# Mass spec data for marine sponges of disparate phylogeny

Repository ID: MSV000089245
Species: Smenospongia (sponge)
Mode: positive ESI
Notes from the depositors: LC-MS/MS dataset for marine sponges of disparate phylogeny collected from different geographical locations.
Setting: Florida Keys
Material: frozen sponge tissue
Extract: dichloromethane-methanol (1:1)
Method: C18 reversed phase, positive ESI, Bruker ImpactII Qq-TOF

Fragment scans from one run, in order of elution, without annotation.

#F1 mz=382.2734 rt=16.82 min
{"mz": [176.0704,190.0860,191.0934,192.0989,193.1018,366.3725,382.2732],
 "abundance": [1,4,69,13,1,1,100]}

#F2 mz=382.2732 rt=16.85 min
{"mz": [176.0700,190.0857,191.0932,191.1979,192.0987,193.1019,382.2731],
 "abundance": [2,4,64,1,12,1,100]}

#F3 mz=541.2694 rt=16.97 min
{"mz": [191.1792,277.0593,290.0680,291.0734,349.0804,350.0894,351.0941,541.2692],
 "abundance": [8,5,9,5,5,72,18,100]}

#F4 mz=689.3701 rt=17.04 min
{"mz": [121.1009,126.0224,135.1159,140.0376,184.0731,191.1787,214.1433,306.1367,535.2696,536.2727,689.3692],
 "abundance": [5,6,5,4,7,19,10,5,45,16,100]}

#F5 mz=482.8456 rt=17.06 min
{"mz": [86.0959,124.0868,124.9995,180.1488,181.1523,184.0730,185.0762,191.1782,264.0886,291.0770,292.0831,293.0893,482.8458],
 "abundance": [7,22,5,93,8,100,4,9,4,8,29,10,30]}

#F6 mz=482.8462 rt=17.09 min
{"mz": [86.0962,124.0865,124.9997,180.1489,181.1524,184.0728,185.0759,191.1781,264.0885,291.0753,292.0838,293.0891,482.8465],
 "abundance": [6,22,5,86,10,100,5,5,3,4,14,3,28]}

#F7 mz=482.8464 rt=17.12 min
{"mz": [86.0966,124.0865,124.9992,180.1489,181.1516,184.0727,185.0761,191.1792,292.0831,482.8451],
 "abundance": [5,20,6,87,7,100,6,3,9,27]}

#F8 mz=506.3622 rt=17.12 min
{"mz": [163.0746,164.0705,167.1434,286.1795,287.1831,314.1742,315.1820,504.4404,506.3618],
 "abundance": [5,16,7,100,17,6,7,38,86]}

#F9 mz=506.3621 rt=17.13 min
{"mz": [97.1011,163.0748,164.0704,191.1790,216.1009,286.1797,287.1835,288.1871,314.1754,315.1827,504.4402,506.3621],
 "abundance": [5,4,16,4,6,100,20,4,6,8,37,64]}

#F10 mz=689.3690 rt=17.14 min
{"mz": [126.0214,140.0374,184.0733,191.1787,535.2699,536.2736,537.2760,686.4438,687.3730,689.3687],
 "abundance": [3,2,3,8,44,16,3,2,2,100]}

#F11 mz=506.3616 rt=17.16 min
{"mz": [164.0699,184.0735,188.0531,191.1789,216.1002,286.1793,287.1839,314.1752,315.1824,504.4405,506.3620],
 "abundance": [12,6,5,4,5,100,17,5,8,24,67]}

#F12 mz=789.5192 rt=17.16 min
{"mz": [124.9997,184.0729,185.0761,191.1789,192.1820,376.1412,377.1454,565.3063,567.3204,568.3240,599.3463,757.4927,758.4963,786.5433,787.5464,789.5195],
 "abundance": [2,68,3,21,3,6,2,2,17,8,3,4,2,3,2,100]}

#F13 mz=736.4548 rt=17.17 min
{"mz": [154.1226,184.0732,185.0749,189.1371,191.1796,214.1432,215.1466,216.1493,734.5411,736.4545],
 "abundance": [2,15,1,2,2,100,11,1,2,1]}

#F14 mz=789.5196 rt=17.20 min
{"mz": [86.0963,184.0727,185.0751,191.1791,192.1807,376.1400,567.3212,568.3251,599.3486,757.4901,789.5190],
 "abundance": [4,100,6,16,4,7,15,7,3,3,83]}

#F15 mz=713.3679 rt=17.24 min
{"mz": [184.0725,191.1788,535.2698,536.2725,537.2759,685.3728,713.3680],
 "abundance": [5,5,27,10,2,2,100]}

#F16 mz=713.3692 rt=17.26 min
{"mz": [184.0726,189.1382,191.1790,507.2748,535.2697,536.2726,537.2759,685.3721,713.3686],
 "abundance": [5,1,6,2,30,11,2,2,100]}

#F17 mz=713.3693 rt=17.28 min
{"mz": [184.0728,191.1788,288.1259,435.2563,507.2738,535.2693,536.2728,537.2768,685.3734,686.3783,713.3685],
 "abundance": [4,4,1,1,1,31,11,2,3,1,100]}

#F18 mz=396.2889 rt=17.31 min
{"mz": [162.0546,184.0720,204.1017,205.1090,206.1145,207.1179,396.2888],
 "abundance": [4,2,3,63,13,1,100]}

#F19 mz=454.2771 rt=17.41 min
{"mz": [98.0060,126.0372,140.0523,141.0568,142.0477,184.0729,191.1790,262.0899,452.3145,454.2765],
 "abundance": [5,6,100,8,5,6,16,9,10,33]}

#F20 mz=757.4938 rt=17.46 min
{"mz": [86.0970,125.0000,184.0729,185.0762,191.1796,196.0729,375.1338,565.3060,566.3129,567.3174,757.4933],
 "abundance": [3,3,100,4,9,2,6,5,8,3,19]}

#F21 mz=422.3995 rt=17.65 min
{"mz": [76.0758,81.0701,95.0855,109.1011,184.0727,191.1799,422.3992],
 "abundance": [20,5,6,5,8,12,100]}

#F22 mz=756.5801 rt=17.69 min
{"mz": [86.0966,104.1063,124.9994,184.0729,185.0761,191.1786,196.0729,535.2687,754.5389,756.5771],
 "abundance": [2,2,4,100,5,4,3,3,3,33]}

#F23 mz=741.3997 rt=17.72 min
{"mz": [86.0974,104.1067,124.9992,151.0751,168.0778,184.0727,185.0767,191.1791,214.1430,534.2601,535.2693,536.2737,537.2759,738.5430,739.5457,741.4005],
 "abundance": [3,1,3,3,2,100,4,6,2,2,38,12,3,3,2,56]}

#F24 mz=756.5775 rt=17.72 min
{"mz": [86.0963,124.9996,184.0728,185.0757,191.1784,196.0729,535.2681,754.5419,756.5768],
 "abundance": [2,3,100,5,5,3,2,2,32]}

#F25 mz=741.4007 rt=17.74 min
{"mz": [86.0968,104.1067,124.9992,151.0748,168.0784,184.0730,185.0761,191.1793,214.1435,507.2735,534.2607,535.2698,536.2737,537.2774,738.5427,739.5451,741.4005],
 "abundance": [3,2,4,4,3,100,4,7,7,1,1,40,15,3,5,3,57]}

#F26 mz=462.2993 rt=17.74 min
{"mz": [121.0643,184.0723,191.1790,270.1120,271.1167,272.1198,460.4136,462.2995],
 "abundance": [3,2,2,100,20,2,2,63]}

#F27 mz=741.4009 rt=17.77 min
{"mz": [86.0968,116.0703,124.9997,151.0755,168.0787,184.0729,185.0767,191.1798,214.1438,380.3156,381.3178,439.3896,535.2703,536.2732,738.5401,739.5443,741.3994],
 "abundance": [3,4,3,2,2,100,3,5,3,15,4,3,16,5,6,4,22]}

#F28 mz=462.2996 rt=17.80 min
{"mz": [121.0651,184.0728,191.1792,270.1122,271.1170,462.2998],
 "abundance": [4,6,4,100,19,66]}

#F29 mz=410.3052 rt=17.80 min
{"mz": [176.0704,184.0740,218.1176,219.1248,220.1306,410.3047],
 "abundance": [5,3,3,63,12,100]}

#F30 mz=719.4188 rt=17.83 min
{"mz": [154.1224,184.0729,191.1791,214.1432,215.1468,683.4427,684.4449,719.4183],
 "abundance": [2,14,7,100,11,3,1,8]}

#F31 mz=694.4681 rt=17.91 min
{"mz": [95.0857,109.1009,121.1014,135.1163,138.0548,148.0046,149.1331,184.0729,191.1791,192.0652,192.1824,218.0812,251.0776,272.1638,432.2015,433.2060,454.2586,455.2607,694.4667],
 "abundance": [5,3,4,7,4,3,3,3,100,5,13,3,3,2,7,3,8,3,58]}

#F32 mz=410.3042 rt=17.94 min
{"mz": [162.0550,218.1174,219.1248,220.1299,221.1355,251.1805,391.3357,410.3049],
 "abundance": [1,5,75,16,2,1,2,100]}

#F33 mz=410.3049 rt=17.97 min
{"mz": [162.0551,218.1170,219.1247,220.1305,221.1341,299.2722,391.3361,410.3046],
 "abundance": [2,5,79,15,2,1,1,100]}

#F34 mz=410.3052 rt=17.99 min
{"mz": [184.0733,217.1086,218.1164,219.1247,220.1302,410.3046],
 "abundance": [2,2,14,67,15,100]}

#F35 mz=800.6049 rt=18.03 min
{"mz": [86.0965,104.1070,125.0000,132.1020,155.0640,184.0729,185.0759,191.1790,797.6183,798.6028,800.6033],
 "abundance": [4,36,4,10,6,100,7,4,2,7,38]}

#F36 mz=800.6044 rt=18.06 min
{"mz": [86.0968,104.1067,125.0002,132.1014,155.0632,184.0729,185.0756,191.1785,797.6234,798.5989,800.6033],
 "abundance": [3,27,3,7,5,100,5,5,2,8,29]}

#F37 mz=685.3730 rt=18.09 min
{"mz": [162.0191,191.1788,192.1817,507.2766,534.2637,535.2697,536.2723,537.2755,682.5595,685.3738],
 "abundance": [3,25,3,3,3,75,28,5,3,100]}

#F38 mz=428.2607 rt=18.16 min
{"mz": [139.0209,167.0156,190.0852,203.0937,221.0496,236.0734,237.0770,238.0700,428.2612],
 "abundance": [4,14,4,2,3,100,14,4,70]}

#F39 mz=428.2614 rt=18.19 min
{"mz": [139.0209,167.0157,190.0858,221.0493,236.0735,237.0762,238.0717,428.2612],
 "abundance": [3,14,4,3,100,13,4,49]}

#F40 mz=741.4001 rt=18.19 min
{"mz": [116.0705,121.1007,124.9997,133.1010,135.1154,168.0779,184.0728,185.0761,191.1787,207.1380,380.3148,381.3185,439.3882,534.2615,535.2691,536.2734,537.2760,741.3998],
 "abundance": [13,4,4,3,4,6,100,4,12,5,44,8,7,8,71,24,5,75]}

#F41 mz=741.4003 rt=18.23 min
{"mz": [86.0967,95.0851,116.0703,121.1010,168.0787,184.0729,191.1791,380.3154,381.3173,439.3884,535.2692,536.2740,741.4008],
 "abundance": [4,3,8,4,7,100,15,21,4,4,14,6,14]}

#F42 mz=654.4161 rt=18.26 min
{"mz": [95.0855,107.0857,109.1018,121.1014,135.1161,140.0366,149.1331,163.1474,191.1790,192.1827,236.1499,272.0552,274.0699,276.1265,330.2443,416.2237,434.2327,435.2356,444.2159,446.2323,446.3477,461.2441,462.2292,464.2426,465.2467,636.4045,652.4395,654.4147],
 "abundance": [5,2,3,4,4,3,2,4,100,14,2,4,3,7,3,2,7,2,6,3,3,3,3,20,4,3,4,52]}

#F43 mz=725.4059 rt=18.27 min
{"mz": [104.1070,132.1017,135.0796,184.0733,191.1790,507.2750,508.2781,517.2604,534.2620,535.2699,536.2730,537.2763,697.4116,725.4058],
 "abundance": [5,1,1,6,3,3,1,1,9,86,31,5,1,100]}

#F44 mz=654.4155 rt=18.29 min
{"mz": [95.0857,107.0851,109.1011,121.1007,135.1168,140.0378,149.1322,191.1788,192.1829,270.0404,272.0546,273.0596,276.1262,292.1585,434.2302,444.2169,445.2196,446.2320,446.3471,461.2436,462.2280,463.2327,464.2421,465.2465,636.4050,651.4501,652.4363,654.4146],
 "abundance": [4,2,3,3,5,3,3,100,13,2,4,2,4,1,2,8,2,3,1,2,4,2,10,2,3,1,2,48]}

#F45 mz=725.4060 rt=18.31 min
{"mz": [104.1069,133.1009,135.0807,173.1313,184.0729,191.1788,349.1974,507.2752,508.2756,517.2577,534.2623,535.2695,536.2726,537.2761,697.4126,698.4139,725.4052],
 "abundance": [3,1,1,1,7,3,1,3,1,1,8,74,26,5,1,1,100]}

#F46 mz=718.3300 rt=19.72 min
{"mz": [95.0855,109.1014,121.1010,135.1165,149.1319,184.0734,191.1789,192.1826,716.3289,718.3287],
 "abundance": [3,2,2,3,3,16,100,14,13,16]}

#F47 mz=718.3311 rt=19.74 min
{"mz": [95.0855,109.1007,121.1004,135.1168,149.1325,184.0730,191.1790,192.1818,716.3298,718.3284],
 "abundance": [5,3,3,5,3,18,100,15,13,16]}

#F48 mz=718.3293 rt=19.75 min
{"mz": [95.0853,109.1016,121.1013,135.1162,149.1315,184.0729,191.1789,192.1825,716.3304,718.3287],
 "abundance": [4,2,3,5,3,17,100,15,16,15]}

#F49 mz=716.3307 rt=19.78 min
{"mz": [135.1165,184.0725,191.1788,192.1826,716.3299],
 "abundance": [4,32,100,13,17]}

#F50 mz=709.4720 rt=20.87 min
{"mz": [184.0739,191.1794,432.2531,622.4255,623.4294,624.4335,709.4700],
 "abundance": [5,11,7,100,45,10,21]}

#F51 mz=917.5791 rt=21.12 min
{"mz": [551.2651,552.2703,553.2742,579.2615,607.2540,639.2816,640.2848,830.5700,831.5745,917.5776],
 "abundance": [100,59,18,5,7,17,7,6,4,64]}

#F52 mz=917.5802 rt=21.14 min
{"mz": [551.2654,552.2706,553.2745,554.2772,579.2607,580.2620,606.2480,607.2549,639.2815,640.2853,641.2898,830.5717,831.5748,917.5771],
 "abundance": [100,64,17,2,5,3,2,6,19,7,2,6,3,57]}

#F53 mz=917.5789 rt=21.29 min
{"mz": [551.2653,552.2706,553.2735,579.2609,607.2554,608.2592,639.2803,640.2842,830.5699,831.5724,917.5777],
 "abundance": [100,59,16,5,7,3,19,7,5,5,63]}

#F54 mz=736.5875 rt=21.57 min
{"mz": [111.1171,184.0733,185.0768,191.1790,365.3200,366.3232,733.5924,734.5757,736.5862],
 "abundance": [6,100,8,7,38,11,10,8,81]}
